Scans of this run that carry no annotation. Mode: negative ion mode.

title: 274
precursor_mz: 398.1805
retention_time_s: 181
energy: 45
mz_values: [67.886, 74.007, 78.960, 88.015, 109.027, 116.017, 118.014, 118.941, 122.060, 124.015, 129.058, 134.042, 134.048, 150.915, 152.011, 153.072, 154.967, 159.843, 160.916, 162.054, 172.076, 176.931, 183.153, 188.961, 190.087, 193.991, 209.049, 214.067, 216.968, 229.904, 274.881, 277.884, 289.043, 294.831, 344.808, 371.830]
intensity_values: [48, 37, 43, 57, 57, 22, 45, 37, 34, 63, 40, 29, 23, 38, 23, 24, 25, 28, 29, 26, 23, 100, 25, 62, 25, 28, 38, 28, 38, 35, 35, 29, 62, 23, 23, 29]

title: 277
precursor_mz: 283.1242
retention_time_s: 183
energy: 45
mz_values: [68.942, 115.090, 120.030, 135.046, 148.896, 155.113, 182.061, 192.895, 198.016]
intensity_values: [41, 62, 72, 90, 46, 100, 38, 54, 41]

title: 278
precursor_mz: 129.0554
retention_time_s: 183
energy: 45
mz_values: [50.045]
intensity_values: [100]

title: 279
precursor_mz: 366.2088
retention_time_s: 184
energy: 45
mz_values: [79.958, 81.955, 106.028, 110.934, 111.044, 116.068, 122.987, 149.036, 159.033, 160.050, 163.021, 173.023, 176.031, 177.071, 192.993, 214.890, 216.102, 218.079, 223.927, 289.875]
intensity_values: [34, 41, 79, 34, 66, 54, 41, 55, 36, 43, 66, 36, 34, 75, 34, 64, 34, 34, 100, 75]

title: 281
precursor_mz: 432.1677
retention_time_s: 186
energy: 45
mz_values: [71.991, 74.007, 74.099, 97.995, 98.007, 103.057, 105.034, 109.041, 113.110, 116.017, 117.017, 118.013, 123.044, 135.044, 136.937, 141.010, 146.024, 147.044, 150.031, 155.000, 163.038, 166.938, 193.070, 201.171, 207.859, 211.071, 225.868, 231.003, 239.149, 243.772, 282.188, 285.831, 303.847, 336.158, 384.069, 406.882]
intensity_values: [7, 39, 5, 5, 5, 5, 5, 7, 5, 100, 6, 9, 5, 6, 6, 5, 7, 10, 6, 5, 10, 5, 5, 7, 12, 11, 7, 5, 5, 8, 6, 5, 5, 8, 5, 6]

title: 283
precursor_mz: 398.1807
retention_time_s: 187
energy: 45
mz_values: [74.010, 87.923, 99.011, 109.064, 109.979, 110.024, 112.098, 116.017, 119.038, 132.047, 133.062, 134.022, 135.017, 136.041, 136.950, 138.034, 143.118, 150.896, 150.916, 152.000, 160.040, 160.912, 165.056, 166.051, 167.032, 177.053, 197.986, 226.192, 233.939, 244.838, 257.949, 264.852, 290.885, 292.849, 323.240, 362.743]
intensity_values: [25, 25, 25, 37, 37, 33, 38, 100, 47, 42, 48, 72, 27, 67, 33, 75, 48, 42, 40, 37, 32, 33, 27, 27, 28, 50, 38, 27, 38, 60, 38, 32, 35, 30, 45, 38]

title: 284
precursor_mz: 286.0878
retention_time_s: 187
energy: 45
mz_values: [108.021, 125.057, 143.051, 144.048, 146.902, 148.042, 148.897, 160.052, 171.017, 196.900, 202.053, 207.859]
intensity_values: [100, 49, 24, 29, 19, 25, 20, 29, 37, 19, 24, 25]

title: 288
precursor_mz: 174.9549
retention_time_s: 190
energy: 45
mz_values: [142.738]
intensity_values: [100]

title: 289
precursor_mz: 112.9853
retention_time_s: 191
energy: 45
mz_values: [86.471]
intensity_values: [100]

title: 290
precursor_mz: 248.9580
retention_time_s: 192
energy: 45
mz_values: [66.034, 123.043, 135.917, 136.042, 157.051]
intensity_values: [37, 100, 82, 57, 31]

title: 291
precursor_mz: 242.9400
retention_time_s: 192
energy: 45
mz_values: [125.058, 143.891, 147.888, 159.029, 207.857]
intensity_values: [100, 83, 52, 50, 55]

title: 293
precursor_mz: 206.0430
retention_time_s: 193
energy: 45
mz_values: [91.975, 113.842, 135.988, 139.153, 141.094, 199.820]
intensity_values: [58, 79, 94, 53, 44, 100]

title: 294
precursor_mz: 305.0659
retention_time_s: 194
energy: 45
mz_values: [79.957, 87.008, 93.063, 104.967, 117.018, 118.135, 121.030, 132.032, 136.053, 137.022, 147.045, 159.046, 162.053, 180.905, 196.901, 197.897, 205.861, 207.858, 214.912, 256.868, 267.817]
intensity_values: [29, 59, 31, 52, 27, 28, 37, 35, 29, 83, 100, 40, 38, 54, 38, 37, 29, 42, 42, 38, 33]

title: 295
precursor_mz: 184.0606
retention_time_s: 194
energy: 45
mz_values: [55.701, 101.794]
intensity_values: [100, 83]

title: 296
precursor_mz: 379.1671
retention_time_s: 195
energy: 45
mz_values: [82.065, 86.974, 95.053, 96.006, 109.030, 116.070, 119.047, 121.030, 123.046, 128.052, 128.950, 131.966, 136.950, 147.057, 147.893, 149.986, 150.057, 150.916, 152.046, 157.021, 160.924, 161.082, 165.065, 173.034, 173.059, 177.933, 178.113, 185.093, 187.052, 203.040, 205.826, 207.863, 213.055, 222.839, 224.055, 271.067]
intensity_values: [69, 35, 33, 33, 40, 98, 54, 44, 33, 35, 35, 71, 42, 40, 38, 33, 54, 65, 33, 100, 73, 44, 94, 40, 50, 40, 48, 60, 54, 42, 40, 40, 56, 40, 38, 35]

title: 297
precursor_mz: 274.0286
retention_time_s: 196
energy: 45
mz_values: [110.024, 116.049, 138.934, 166.062, 196.900, 200.072, 226.059]
intensity_values: [100, 53, 70, 65, 54, 81, 57]

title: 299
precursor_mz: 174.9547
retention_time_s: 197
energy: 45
mz_values: [50.743, 51.042, 52.400, 55.736, 57.608, 58.414, 64.478, 70.286, 78.313, 82.500, 87.049, 88.193, 105.784, 109.342, 119.584, 125.698, 136.537, 142.097, 156.250]
intensity_values: [52, 75, 57, 47, 52, 67, 61, 81, 69, 45, 45, 45, 100, 61, 58, 76, 88, 52, 58]

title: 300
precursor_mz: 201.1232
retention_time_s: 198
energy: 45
mz_values: [79.957, 147.217]
intensity_values: [73, 100]

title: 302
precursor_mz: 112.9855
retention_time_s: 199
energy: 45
mz_values: [67.883]
intensity_values: [100]

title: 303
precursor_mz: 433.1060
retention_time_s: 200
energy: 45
mz_values: [69.034, 98.952, 116.054, 123.045, 135.044, 135.049, 136.935, 138.017, 149.022, 149.984, 150.030, 161.022, 162.019, 162.102, 163.038, 164.921, 168.977, 170.097, 170.141, 184.041, 187.035, 187.110, 205.014, 205.863, 207.030, 207.854, 207.859, 212.047, 220.863, 223.093, 225.867, 245.087, 257.075, 262.015, 274.877, 286.840]
intensity_values: [19, 19, 18, 63, 83, 23, 22, 22, 20, 34, 100, 50, 26, 42, 33, 22, 19, 23, 32, 18, 27, 19, 19, 47, 37, 36, 58, 20, 33, 26, 87, 42, 25, 60, 21, 35]

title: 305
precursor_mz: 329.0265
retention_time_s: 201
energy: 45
mz_values: [58.070, 64.053, 79.956, 83.050, 88.038, 93.972, 99.971, 100.103, 106.979, 108.045, 113.051, 117.034, 119.038, 124.007, 130.065, 135.006, 138.970, 154.948, 160.890, 174.060, 176.925, 180.056, 181.061, 183.061, 184.818, 187.056, 189.057, 193.028, 196.901, 198.911, 227.207, 252.067, 272.303, 274.895, 296.105, 310.889]
intensity_values: [12, 12, 10, 9, 13, 11, 14, 13, 19, 12, 10, 11, 13, 100, 12, 9, 19, 26, 13, 16, 18, 27, 17, 16, 17, 9, 20, 13, 12, 11, 11, 13, 11, 12, 16, 28]

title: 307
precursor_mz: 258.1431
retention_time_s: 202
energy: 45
mz_values: [121.029, 124.071, 141.045, 143.143, 144.045, 146.035, 147.893, 158.034, 165.904, 179.905, 207.857]
intensity_values: [22, 29, 33, 23, 39, 19, 100, 19, 24, 22, 29]

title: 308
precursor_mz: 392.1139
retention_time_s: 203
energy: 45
mz_values: [95.014, 104.050, 109.030, 115.054, 121.029, 121.954, 128.073, 130.087, 133.041, 135.046, 145.028, 148.015, 160.037, 161.103, 168.044, 175.909, 177.042, 183.045, 183.117, 186.028, 187.062, 191.007, 192.895, 199.053, 202.050, 205.017, 209.869, 211.074, 211.996, 213.019, 220.891, 222.046, 252.053, 253.089, 258.992, 291.791]
intensity_values: [46, 38, 83, 33, 73, 75, 42, 35, 35, 37, 62, 62, 52, 35, 60, 35, 56, 37, 35, 37, 48, 44, 37, 33, 40, 37, 100, 34, 35, 35, 79, 33, 33, 38, 52, 88]

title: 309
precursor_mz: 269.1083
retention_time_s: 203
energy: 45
mz_values: [95.025, 101.106, 102.058, 123.011, 125.073, 135.042, 156.022, 182.049, 195.045, 208.865]
intensity_values: [35, 37, 95, 42, 35, 100, 35, 33, 84, 40]

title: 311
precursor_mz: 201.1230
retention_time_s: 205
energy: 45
mz_values: [76.100, 78.018, 89.074, 97.103, 98.059, 98.982, 134.910, 140.872, 154.906, 160.973, 167.059]
intensity_values: [92, 96, 65, 73, 58, 68, 62, 100, 77, 62, 54]

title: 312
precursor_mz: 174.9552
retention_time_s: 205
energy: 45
mz_values: [60.126, 90.844, 162.364]
intensity_values: [100, 100, 100]

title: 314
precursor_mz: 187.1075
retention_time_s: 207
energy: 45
mz_values: [98.313, 110.255, 144.043, 172.470]
intensity_values: [62, 71, 100, 83]

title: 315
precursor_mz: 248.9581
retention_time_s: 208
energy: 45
mz_values: [135.910, 142.063, 146.065, 207.060, 234.090]
intensity_values: [62, 100, 65, 43, 70]

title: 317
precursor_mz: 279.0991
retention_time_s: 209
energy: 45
mz_values: [61.978, 80.966, 93.032, 106.979, 107.050, 118.151, 119.050, 122.060, 123.150, 124.007, 125.118, 126.005, 129.102, 150.015, 152.925, 153.986, 160.040, 178.904, 188.077, 196.901, 196.917, 197.911, 208.023, 214.908, 225.049, 226.830, 253.851, 258.004, 262.795, 265.155, 271.975]
intensity_values: [35, 93, 35, 76, 30, 28, 35, 39, 54, 100, 26, 26, 28, 28, 28, 33, 33, 26, 78, 41, 44, 81, 28, 28, 26, 26, 74, 48, 93, 28, 33]

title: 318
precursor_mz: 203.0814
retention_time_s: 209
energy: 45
mz_values: [132.022]
intensity_values: [100]

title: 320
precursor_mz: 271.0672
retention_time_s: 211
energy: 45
mz_values: [79.956, 108.023, 116.051, 130.067, 131.035, 140.173, 158.035, 207.857, 262.329]
intensity_values: [100, 88, 88, 60, 84, 60, 76, 60, 60]

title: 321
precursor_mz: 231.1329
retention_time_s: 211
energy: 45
mz_values: [86.016, 122.030, 160.054, 215.921]
intensity_values: [29, 31, 42, 100]

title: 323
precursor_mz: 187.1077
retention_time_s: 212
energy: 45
mz_values: [53.965, 61.993, 69.928, 78.035, 115.088, 145.184, 177.931, 178.042]
intensity_values: [50, 38, 81, 29, 31, 33, 29, 100]

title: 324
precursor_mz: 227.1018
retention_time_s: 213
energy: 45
mz_values: [61.412, 144.797, 147.886, 166.869]
intensity_values: [62, 62, 62, 100]

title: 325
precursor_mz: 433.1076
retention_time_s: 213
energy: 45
mz_values: [107.051, 109.029, 113.071, 121.030, 122.037, 123.040, 123.045, 130.087, 135.043, 136.054, 139.085, 142.070, 145.028, 149.026, 150.027, 150.894, 151.023, 151.038, 159.061, 161.022, 163.040, 169.061, 170.062, 177.021, 189.018, 200.042, 203.047, 207.860, 213.211, 216.013, 225.867, 226.131, 228.099, 242.047, 284.846, 400.316]
intensity_values: [24, 19, 21, 53, 50, 18, 100, 48, 70, 35, 32, 20, 20, 45, 24, 29, 25, 25, 23, 36, 77, 34, 29, 29, 28, 27, 29, 43, 27, 27, 44, 23, 18, 30, 25, 24]

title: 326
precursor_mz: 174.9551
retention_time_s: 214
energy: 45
mz_values: [50.048, 73.739, 114.040]
intensity_values: [61, 100, 96]

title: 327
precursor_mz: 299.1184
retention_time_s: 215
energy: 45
mz_values: [96.959, 101.025, 107.051, 116.925, 120.130, 121.031, 131.050, 140.050, 141.051, 147.025, 154.042, 160.952, 174.996, 209.061, 218.884, 226.061, 245.061]
intensity_values: [60, 42, 53, 62, 33, 42, 82, 36, 56, 42, 69, 33, 33, 38, 44, 44, 100]

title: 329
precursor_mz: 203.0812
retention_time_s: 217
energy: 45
mz_values: [78.007, 103.037, 108.977, 111.879, 116.052, 124.063, 136.135, 147.024, 151.952, 154.819, 190.798]
intensity_values: [44, 42, 46, 49, 61, 86, 50, 56, 92, 53, 100]

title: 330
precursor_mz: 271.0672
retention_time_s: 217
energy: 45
mz_values: [91.055, 116.047, 135.094, 136.937, 143.047, 143.069, 171.045, 187.037, 208.866]
intensity_values: [33, 60, 50, 58, 100, 34, 30, 34, 42]

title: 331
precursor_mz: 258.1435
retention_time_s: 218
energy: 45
mz_values: [137.031, 144.048, 149.005, 173.058, 183.007, 207.860]
intensity_values: [63, 78, 63, 56, 56, 100]

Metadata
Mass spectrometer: Waters SYNAPT G2-S
